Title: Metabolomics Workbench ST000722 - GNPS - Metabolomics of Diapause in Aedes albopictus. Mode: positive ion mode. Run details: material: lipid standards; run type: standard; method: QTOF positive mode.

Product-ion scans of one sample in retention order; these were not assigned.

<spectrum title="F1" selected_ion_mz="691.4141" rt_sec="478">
<mass_to_charge>301.1395 346.0134 413.2658 433.0823 691.4125</mass_to_charge>
<I>28 2 100 3 32</I>
</spectrum>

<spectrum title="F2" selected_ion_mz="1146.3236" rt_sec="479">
<mass_to_charge>221.0835 223.0630 266.9985 281.0506 295.1029 297.0815 341.0170 355.0687 371.1000 415.0347 429.0873 445.1192 503.1065 519.1370 577.1221 651.1448 741.1951 873.2020 889.2301 1095.2566 1111.2865 1146.3215</mass_to_charge>
<I>4 2 4 12 2 3 12 30 34 3 31 31 16 8 5 3 2 2 3 4 39 100</I>
</spectrum>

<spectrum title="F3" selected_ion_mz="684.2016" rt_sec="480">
<mass_to_charge>73.0484 147.0652 207.0318 221.0840 266.9989 281.0509 295.1027 324.9863 341.0171 355.0693 400.9838 415.0339 429.0870 445.1187 475.0013 489.0519 651.1422 682.0228 684.1988</mass_to_charge>
<I>2 6 11 20 9 13 6 4 48 43 10 2 83 3 3 5 2 2 100</I>
</spectrum>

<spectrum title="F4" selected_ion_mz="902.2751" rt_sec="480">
<mass_to_charge>147.0641 207.0275 221.0855 281.0506 295.1038 341.0169 355.0588 355.0754 371.1008 415.0386 429.0806 429.0951 503.0992 503.1261 725.1818 784.5818 786.5806 885.2335 885.2533 885.2805 885.3788 902.2709</mass_to_charge>
<I>2 1 3 12 2 4 3 3 1 3 4 4 12 3 1 3 1 1 1 1 8 100</I>
</spectrum>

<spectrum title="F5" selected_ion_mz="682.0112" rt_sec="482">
<mass_to_charge>383.1462 384.1281 384.1571 439.1993 440.2047 495.2486 495.2727 496.2634 496.2892 497.2664 551.3208 552.3318 553.3340 607.3743 607.4158 608.3864 609.1599 609.3939 664.4514 664.6438 665.4547</mass_to_charge>
<I>4 2 4 7 10 10 5 25 5 11 8 27 21 3 4 49 2 18 100 6 80</I>
</spectrum>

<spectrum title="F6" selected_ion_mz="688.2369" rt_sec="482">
<mass_to_charge>207.0326 209.0297 221.0838 222.0846 223.0817 268.9958 283.0491 341.0178 342.0171 343.0155 344.0156 345.0122 355.0698 356.0706 357.0682 358.0663 359.0663 429.0862 430.0882 431.0865 432.0864 433.0849</mass_to_charge>
<I>10 10 18 10 20 10 14 23 27 73 34 36 13 16 49 23 24 15 25 100 60 88</I>
</spectrum>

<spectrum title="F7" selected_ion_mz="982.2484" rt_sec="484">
<mass_to_charge>223.0632 267.0003 281.0508 297.0770 341.0140 355.0692 371.1000 415.0385 429.0886 445.1169 489.0477 503.1072 505.0670 519.1353 521.1188 653.1465 982.2509</mass_to_charge>
<I>1 1 3 1 3 13 16 1 7 12 1 1 1 2 1 1 100</I>
</spectrum>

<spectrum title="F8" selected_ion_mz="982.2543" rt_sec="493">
<mass_to_charge>207.0323 223.0625 266.9987 281.0509 297.0821 299.0610 341.0179 355.0696 371.1009 415.0355 429.0882 445.1192 503.1064 519.1374 521.1159 593.1574 595.1333 979.1266 982.2532</mass_to_charge>
<I>1 3 3 9 4 1 10 28 39 2 18 29 5 7 1 1 1 1 100</I>
</spectrum>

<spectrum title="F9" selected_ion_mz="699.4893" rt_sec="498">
<mass_to_charge>88.1134 120.9665 184.0758 342.0168 429.2221 444.1024 447.2607 579.5294 592.3828 601.5108 619.5225 699.4821</mass_to_charge>
<I>1 1 2 1 1 1 1 13 1 26 1 100</I>
</spectrum>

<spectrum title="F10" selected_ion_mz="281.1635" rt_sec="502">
<mass_to_charge>121.0277 122.0313 123.0355 149.0230 150.0264 151.0281 205.0846 206.0886 207.0916 281.1633</mass_to_charge>
<I>3 3 3 55 81 100 5 9 23 30</I>
</spectrum>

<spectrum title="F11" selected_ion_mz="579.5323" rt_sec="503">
<mass_to_charge>301.1406 579.5307</mass_to_charge>
<I>100 88</I>
</spectrum>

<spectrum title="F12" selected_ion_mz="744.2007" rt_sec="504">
<mass_to_charge>147.0644 207.0298 221.0814 267.0238 281.0507 295.1062 326.9667 341.0193 355.0676 372.1120 373.0835 415.0307 429.0885 475.0029 489.0573 503.1065 505.1216 563.0719 686.4402 709.5409 725.1530 744.2042</mass_to_charge>
<I>2 1 3 1 12 1 1 6 6 1 1 5 8 1 1 10 1 1 1 1 1 100</I>
</spectrum>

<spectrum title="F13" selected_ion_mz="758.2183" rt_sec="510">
<mass_to_charge>147.0650 207.0315 221.0835 266.9984 281.0497 295.1021 299.0601 324.9860 326.9648 341.0166 355.0691 369.1207 400.9836 415.0352 429.0869 445.1165 475.0014 503.1049 563.0706 741.1910 755.8027 758.2177</mass_to_charge>
<I>9 8 18 5 49 6 2 2 7 29 28 3 2 26 45 2 3 58 2 5 4 100</I>
</spectrum>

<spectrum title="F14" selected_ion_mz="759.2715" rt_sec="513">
<mass_to_charge>147.0658 207.0324 221.0846 222.0854 266.9996 281.0514 282.0521 295.1035 326.9666 327.9666 341.0183 342.0194 355.0705 356.0712 415.0370 416.0381 429.0891 430.0905 503.1075 504.1081 742.1942 756.8035</mass_to_charge>
<I>17 14 31 15 7 90 68 8 11 8 46 39 38 35 31 37 51 66 56 100 10 9</I>
</spectrum>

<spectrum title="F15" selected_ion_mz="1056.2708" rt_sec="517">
<mass_to_charge>223.0631 266.9987 281.0498 297.0816 341.0174 355.0697 371.1007 415.0358 429.0880 445.1193 503.1046 519.1370 593.1556 1052.9045 1056.2729</mass_to_charge>
<I>1 2 5 2 5 16 23 1 10 16 3 4 1 1 100</I>
</spectrum>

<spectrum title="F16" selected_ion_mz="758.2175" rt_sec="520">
<mass_to_charge>147.0650 207.0321 221.0842 266.9997 281.0508 295.1033 326.9655 341.0179 355.0697 415.0349 429.0879 503.1064 741.1929 755.8014 758.2203</mass_to_charge>
<I>2 1 3 1 16 1 1 7 5 5 9 14 1 1 100</I>
</spectrum>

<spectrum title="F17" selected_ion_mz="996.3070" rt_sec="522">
<mass_to_charge>266.9980 281.0511 297.0841 341.0167 355.0697 371.1011 429.0885 445.1192 503.1053 519.1384 996.3000</mass_to_charge>
<I>1 3 1 3 10 14 7 11 1 2 100</I>
</spectrum>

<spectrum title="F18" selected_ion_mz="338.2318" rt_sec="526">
<mass_to_charge>57.0728 59.0629 60.0652 60.0827 83.0850 86.0952 97.1050 109.1024 149.0235 151.1556 163.1486 233.1445 256.2611 278.0534 278.2059 279.0881 279.1576 280.0996 303.3005 303.3143 321.2798 321.3140</mass_to_charge>
<I>3 100 24 27 3 2 4 5 10 2 5 6 12 4 3 3 5 6 7 4 7 19</I>
</spectrum>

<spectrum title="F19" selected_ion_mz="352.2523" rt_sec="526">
<mass_to_charge>74.0982 86.0952 279.0945 352.2490</mass_to_charge>
<I>100 2 4 46</I>
</spectrum>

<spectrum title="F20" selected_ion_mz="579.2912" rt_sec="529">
<mass_to_charge>301.1411 579.2929</mass_to_charge>
<I>100 19</I>
</spectrum>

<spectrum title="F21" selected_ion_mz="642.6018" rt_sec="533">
<mass_to_charge>341.3026 607.5605 642.5956</mass_to_charge>
<I>19 100 11</I>
</spectrum>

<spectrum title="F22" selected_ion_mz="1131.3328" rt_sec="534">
<mass_to_charge>223.0626 266.9979 281.0505 282.0512 297.0824 341.0174 342.0153 355.0694 356.0696 371.1008 372.1013 429.0866 430.0887 445.1181 446.1202 503.1053 504.1060 519.1387 520.1389 1127.6819</mass_to_charge>
<I>4 9 20 7 5 23 12 68 36 100 54 44 29 65 45 10 9 12 11 5</I>
</spectrum>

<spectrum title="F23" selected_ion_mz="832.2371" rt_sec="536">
<mass_to_charge>147.0654 207.0316 221.0837 266.9986 281.0501 295.1019 326.9648 341.0172 355.0681 369.1206 400.9832 415.0350 429.0871 489.0534 503.1053 577.1242 815.2097 829.5833 832.2358</mass_to_charge>
<I>4 5 18 7 28 5 3 13 57 3 5 14 21 4 21 11 7 3 100</I>
</spectrum>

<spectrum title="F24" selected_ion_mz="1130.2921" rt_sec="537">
<mass_to_charge>223.0637 266.9987 281.0511 297.0817 341.0178 355.0699 371.1009 415.0367 429.0881 445.1192 503.1063 519.1370 593.1596 1126.6860 1130.2917</mass_to_charge>
<I>1 1 3 1 4 11 17 1 8 12 2 3 1 1 100</I>
</spectrum>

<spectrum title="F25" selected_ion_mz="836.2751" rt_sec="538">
<mass_to_charge>221.0839 222.0859 223.0814 281.0507 282.0508 283.0488 284.0493 343.0158 355.0687 356.0693 357.0674 358.0687 359.0659 417.0318 430.0895 431.0844 432.0830 433.0811 505.1057 506.1011 507.1019 819.2068</mass_to_charge>
<I>20 11 15 28 20 30 10 12 57 53 100 42 31 12 9 19 13 9 18 12 15 15</I>
</spectrum>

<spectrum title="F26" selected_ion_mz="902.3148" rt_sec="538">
<mass_to_charge>86.0717 88.0791 88.1125 842.7609 885.3416 902.3112</mass_to_charge>
<I>5 3 26 2 8 100</I>
</spectrum>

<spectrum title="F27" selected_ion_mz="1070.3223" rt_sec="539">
<mass_to_charge>266.9957 281.0521 341.0170 355.0701 371.0999 429.0871 445.1172 503.1035 519.1274 519.1488 593.1490 663.4454 680.4709 1070.3220</mass_to_charge>
<I>1 2 2 9 15 7 11 1 1 1 1 1 1 100</I>
</spectrum>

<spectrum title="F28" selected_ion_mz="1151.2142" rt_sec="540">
<mass_to_charge>355.0720 431.1024 1116.3228 1133.4209</mass_to_charge>
<I>37 82 33 100</I>
</spectrum>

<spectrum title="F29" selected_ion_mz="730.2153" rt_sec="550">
<mass_to_charge>207.0319 223.0636 266.9979 281.0495 282.0551 295.0961 297.0735 297.0917 341.0062 341.0292 355.0720 371.0984 372.0895 429.0844 430.0925 445.1016 445.1198 445.1366 665.4204 669.8623 669.9236 695.4575</mass_to_charge>
<I>17 55 14 48 7 8 12 10 20 16 59 100 7 55 9 12 18 12 6 11 19 16</I>
</spectrum>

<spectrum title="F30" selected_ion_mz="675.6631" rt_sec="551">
<mass_to_charge>360.3511 640.6253 658.6356 675.6627</mass_to_charge>
<I>35 100 3 16</I>
</spectrum>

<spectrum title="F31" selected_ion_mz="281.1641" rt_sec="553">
<mass_to_charge>65.0380 121.0291 122.0332 123.0347 149.0222 150.0254 151.0281 205.0849 206.0891 207.0931 281.1640</mass_to_charge>
<I>2 4 4 4 62 82 100 5 10 24 24</I>
</spectrum>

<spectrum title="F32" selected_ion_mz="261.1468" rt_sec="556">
<mass_to_charge>81.0749 98.9728 141.0061 201.0629 244.1443</mass_to_charge>
<I>13 73 34 100 44</I>
</spectrum>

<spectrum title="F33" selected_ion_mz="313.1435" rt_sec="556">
<mass_to_charge>57.0733 65.0416 91.0555 121.0207 149.0223 205.0834 239.0678 313.1408</mass_to_charge>
<I>3 3 74 12 100 39 9 69</I>
</spectrum>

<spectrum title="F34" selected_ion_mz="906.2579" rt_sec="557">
<mass_to_charge>147.0650 207.0317 221.0832 266.9984 281.0500 295.1022 326.9653 341.0166 355.0681 369.1207 400.9830 415.0342 429.0859 475.0031 489.0522 503.1050 577.1226 651.1407 889.2297 903.3702 906.2529</mass_to_charge>
<I>4 6 16 4 18 8 1 19 40 4 4 7 53 1 4 11 4 4 8 3 100</I>
</spectrum>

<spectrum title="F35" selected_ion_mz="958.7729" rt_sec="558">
<mass_to_charge>301.1409 663.4473 679.5955 680.6185 958.7680</mass_to_charge>
<I>25 4 2 100 32</I>
</spectrum>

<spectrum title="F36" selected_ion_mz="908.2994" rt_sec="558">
<mass_to_charge>207.0319 221.0837 222.0848 223.0811 281.0505 282.0507 283.0480 295.1022 341.0167 342.0178 343.0150 355.0689 356.0705 357.0673 415.0352 429.0870 430.0888 431.0857 503.1058 505.1035 891.2267 905.3564</mass_to_charge>
<I>12 34 11 11 36 15 15 13 35 18 23 83 46 57 8 100 70 99 10 14 24 8</I>
</spectrum>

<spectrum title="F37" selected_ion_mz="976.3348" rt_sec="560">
<mass_to_charge>86.0729 87.0710 88.0770 88.1133 355.0633 659.1957 681.6535 911.4428 911.4930 916.5015 916.5965 923.4998</mass_to_charge>
<I>37 7 19 100 6 8 12 14 10 38 10 14</I>
</spectrum>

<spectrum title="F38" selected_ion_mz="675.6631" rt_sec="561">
<mass_to_charge>360.3513 640.6260 658.6371 675.6622</mass_to_charge>
<I>15 100 2 12</I>
</spectrum>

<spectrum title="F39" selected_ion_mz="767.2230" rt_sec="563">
<mass_to_charge>207.0316 223.0655 267.0007 281.0488 297.0797 341.0135 355.0702 356.0608 371.0995 415.0504 429.0859 430.0836 445.1198 503.1120 519.1162 581.5369 582.5314 681.6221 682.6219 685.4334 750.5153 767.2206</mass_to_charge>
<I>10 27 15 45 22 24 94 7 88 7 39 7 34 8 7 11 8 8 18 8 14 100</I>
</spectrum>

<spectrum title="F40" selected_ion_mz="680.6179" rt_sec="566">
<mass_to_charge>439.2018 495.2640 551.3263 607.3860 663.4509 680.6188</mass_to_charge>
<I>2 7 9 14 44 100</I>
</spectrum>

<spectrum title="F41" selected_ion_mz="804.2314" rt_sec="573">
<mass_to_charge>207.0350 223.0637 266.9957 281.0500 297.0823 341.0203 355.0704 371.1007 372.1028 413.2618 414.2682 429.0841 445.1187 446.1092 499.6722 500.6908 519.1334 611.8715 744.4604 744.4883 744.6318 804.2350</mass_to_charge>
<I>9 23 13 40 20 21 81 81 8 65 73 26 34 6 6 7 8 10 9 6 7 100</I>
</spectrum>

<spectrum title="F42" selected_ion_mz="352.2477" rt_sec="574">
<mass_to_charge>74.0976 279.0869 352.2446</mass_to_charge>
<I>100 3 39</I>
</spectrum>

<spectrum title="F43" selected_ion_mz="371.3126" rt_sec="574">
<mass_to_charge>59.0619 73.0507 88.1137 101.0588 111.0422 129.0554 147.0631 164.9559 165.0928 166.9493 241.1768 250.9529 250.9696 259.1968 266.9975 268.9777 281.0533 285.0175 311.0475 355.0615 355.2145 371.3143</mass_to_charge>
<I>10 10 9 20 10 26 19 11 6 22 25 8 12 8 90 49 25 11 9 100 24 46</I>
</spectrum>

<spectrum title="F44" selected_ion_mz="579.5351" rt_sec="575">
<mass_to_charge>301.1407 579.5314</mass_to_charge>
<I>100 28</I>
</spectrum>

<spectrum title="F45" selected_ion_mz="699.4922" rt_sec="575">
<mass_to_charge>120.9644 253.2509 421.2298 429.3047 579.5253 579.5461 601.5121 601.5547 664.6470 699.4854</mass_to_charge>
<I>1 1 1 2 10 7 20 1 3 100</I>
</spectrum>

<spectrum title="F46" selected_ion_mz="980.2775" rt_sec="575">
<mass_to_charge>147.0658 207.0320 221.0838 266.9984 281.0503 295.1029 326.9670 341.0174 355.0692 369.1213 400.9835 415.0352 429.0868 475.0026 489.0539 503.1052 577.1228 651.1423 725.1633 963.2492 977.1500 980.2742</mass_to_charge>
<I>3 5 13 3 22 7 2 13 25 5 2 9 34 1 2 34 2 2 2 10 3 100</I>
</spectrum>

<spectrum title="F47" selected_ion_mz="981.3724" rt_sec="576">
<mass_to_charge>147.0650 207.0317 221.0838 222.0845 281.0507 282.0514 295.1028 296.1034 341.0182 342.0182 355.0696 356.0707 369.1208 370.1214 415.0362 416.0368 429.0879 430.0897 503.1060 504.1077 964.2515 978.1520</mass_to_charge>
<I>10 13 41 15 74 39 18 9 37 23 76 48 11 7 19 16 100 87 81 85 36 11</I>
</spectrum>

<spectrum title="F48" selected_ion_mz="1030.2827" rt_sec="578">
<mass_to_charge>281.0485 297.0897 355.0696 356.0698 357.0687 371.0935 371.1180 372.1006 373.0997 431.0783 446.1217 683.2604 821.4464 863.5305 935.5477 935.5782 953.5715 965.6142 995.6352 995.6920 1013.6162 1030.2775</mass_to_charge>
<I>3 2 9 3 4 5 2 5 3 6 4 4 5 3 27 13 4 3 11 3 6 100</I>
</spectrum>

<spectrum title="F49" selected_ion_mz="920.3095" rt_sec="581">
<mass_to_charge>147.0649 207.0319 221.0835 281.0511 295.1028 355.0693 369.1211 443.1437 860.5912 903.2783 920.3091</mass_to_charge>
<I>1 3 12 4 12 1 12 2 2 3 100</I>
</spectrum>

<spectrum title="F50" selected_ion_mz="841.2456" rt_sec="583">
<mass_to_charge>207.0307 221.0866 223.0643 267.0000 281.0504 282.0479 297.0837 341.0189 355.0696 356.0703 371.1013 372.1023 415.0358 429.0897 445.1184 446.1240 503.1084 519.1288 764.4962 775.5338 794.5578 841.2418</mass_to_charge>
<I>5 2 10 9 25 1 12 20 60 3 55 2 2 26 24 1 8 2 4 2 2 100</I>
</spectrum>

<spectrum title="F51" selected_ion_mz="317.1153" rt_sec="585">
<mass_to_charge>88.1140 98.9785 109.1080 147.1144 189.1605 196.9743 197.0159 209.1714 236.2166 244.1522 246.2299 256.9647 257.0916 258.2641 282.2166 282.2536 299.1545 299.1883 300.2027 300.2627 300.2895 317.1151</mass_to_charge>
<I>5 4 1 3 1 3 2 2 1 1 3 13 2 1 6 4 2 3 2 9 1 100</I>
</spectrum>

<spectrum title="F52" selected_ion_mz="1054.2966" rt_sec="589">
<mass_to_charge>147.0650 207.0317 221.0838 266.9985 281.0503 295.1027 326.9649 341.0173 355.0688 369.1212 400.9835 415.0363 429.0872 489.0540 503.1057 563.0723 577.1239 799.1797 1021.2339 1037.2679 1050.9307 1054.2915</mass_to_charge>
<I>2 3 10 2 15 6 1 7 27 4 1 5 21 2 20 1 8 1 1 11 2 100</I>
</spectrum>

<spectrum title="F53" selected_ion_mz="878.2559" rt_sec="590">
<mass_to_charge>147.0641 207.0311 221.0829 223.0619 266.9975 281.0503 297.0821 341.0177 342.0185 355.0687 356.0681 371.0992 372.1021 415.0366 429.0878 430.0849 445.1191 503.1064 519.1339 577.1303 878.2474</mass_to_charge>
<I>2 5 3 10 11 26 10 22 1 74 4 66 4 3 33 1 31 9 5 2 100</I>
</spectrum>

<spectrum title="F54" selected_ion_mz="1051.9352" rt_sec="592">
<mass_to_charge>355.0783 413.2649 937.5582 938.5546 938.5831 984.7753 998.6227 998.8033 1000.8194 1000.8763 1016.8270 1016.8728 1033.8557 1051.9420</mass_to_charge>
<I>16 34 8 34 14 17 26 61 88 9 100 77 9 18</I>
</spectrum>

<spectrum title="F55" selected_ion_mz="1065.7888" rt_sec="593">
<mass_to_charge>223.0692 266.9971 281.0494 282.0485 341.0177 342.0164 355.0665 356.0719 371.1012 372.0962 373.0977 415.0252 429.0851 429.1038 430.0815 430.1083 445.1156 446.1279 447.1145 448.0986 1056.7422 1065.7883</mass_to_charge>
<I>3 4 10 3 6 3 20 7 26 10 6 3 15 5 2 3 12 7 2 2 5 100</I>
</spectrum>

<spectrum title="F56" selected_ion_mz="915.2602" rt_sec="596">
<mass_to_charge>207.0312 221.0832 223.0625 266.9978 281.0502 297.0810 341.0156 355.0688 356.0697 371.0997 372.1005 415.0340 429.0866 430.0865 445.1169 446.1182 503.1049 519.1357 577.1265 915.2585</mass_to_charge>
<I>4 3 9 10 27 10 25 73 4 69 4 3 37 2 33 2 10 5 2 100</I>
</spectrum>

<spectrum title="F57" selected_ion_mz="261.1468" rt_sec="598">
<mass_to_charge>54.9936 98.9766 99.9803 101.0979 140.0057 140.0136 141.0016 142.0365 142.0793 151.0785 158.9931 159.0082 159.0296 159.0456 160.0006 160.0346 173.9548 200.0639 200.9443 201.0704 226.1448 242.9685</mass_to_charge>
<I>5 100 46 12 26 7 28 18 7 19 26 12 27 12 91 25 16 13 9 19 38 48</I>
</spectrum>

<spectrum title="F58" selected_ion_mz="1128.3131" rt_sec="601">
<mass_to_charge>147.0648 207.0312 221.0835 266.9975 281.0502 295.1017 341.0164 355.0687 369.1200 400.9828 415.0344 429.0867 489.0528 503.1051 577.1237 651.1382 873.1962 1095.2532 1111.2849 1124.7126 1128.3102</mass_to_charge>
<I>1 1 5 1 7 3 4 15 2 1 2 17 1 7 3 1 1 1 7 1 100</I>
</spectrum>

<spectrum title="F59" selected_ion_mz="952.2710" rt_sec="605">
<mass_to_charge>207.0317 221.0834 223.0632 266.9986 281.0507 297.0811 341.0166 342.0204 355.0692 356.0715 371.1002 372.1009 415.0331 429.0878 430.0894 445.1187 446.1208 503.1038 519.1382 577.1218 952.2695</mass_to_charge>
<I>3 3 7 8 21 8 20 1 64 4 66 5 3 35 3 34 3 10 5 1 100</I>
</spectrum>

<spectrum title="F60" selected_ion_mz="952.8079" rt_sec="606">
<mass_to_charge>207.0314 221.0828 223.0621 266.9990 281.0507 282.0518 297.0816 341.0174 342.0193 355.0690 356.0690 371.1005 372.1000 373.1001 415.0337 429.0874 430.0887 445.1191 446.1192 503.1032 504.1062 519.1375</mass_to_charge>
<I>5 5 11 13 35 6 13 30 7 97 27 100 27 4 4 50 15 47 16 12 4 6</I>
</spectrum>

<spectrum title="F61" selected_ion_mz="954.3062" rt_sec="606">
<mass_to_charge>223.0635 266.9986 281.0495 282.0501 283.0499 297.0827 341.0176 342.0190 343.0159 355.0694 356.0681 357.0682 371.1006 372.0985 373.0987 429.0872 430.0888 431.0855 445.1192 446.1218 447.1176 503.1060</mass_to_charge>
<I>12 15 40 14 10 15 28 13 10 97 51 36 100 54 37 44 26 24 45 27 24 11</I>
</spectrum>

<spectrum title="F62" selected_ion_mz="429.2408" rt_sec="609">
<mass_to_charge>59.0626 73.0495 88.1121 88.1204 89.1147 102.1309 103.1358 165.0857 207.0340 281.0595 295.1964 317.1543 325.0018 339.8542 339.8653 341.0184 362.3361 371.1571 383.3170 393.9091 411.2964 429.2396</mass_to_charge>
<I>1 1 1 2 2 2 2 2 2 1 2 1 2 3 1 7 2 5 2 2 2 100</I>
</spectrum>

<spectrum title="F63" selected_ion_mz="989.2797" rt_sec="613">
<mass_to_charge>207.0314 221.0834 223.0626 266.9983 281.0502 295.1021 297.0813 341.0167 355.0687 356.0700 371.1000 372.1011 415.0352 429.0873 430.0887 445.1178 446.1191 503.1056 519.1366 577.1252 989.2778</mass_to_charge>
<I>2 3 5 6 17 1 6 16 53 4 58 4 2 29 3 32 3 8 5 2 100</I>
</spectrum>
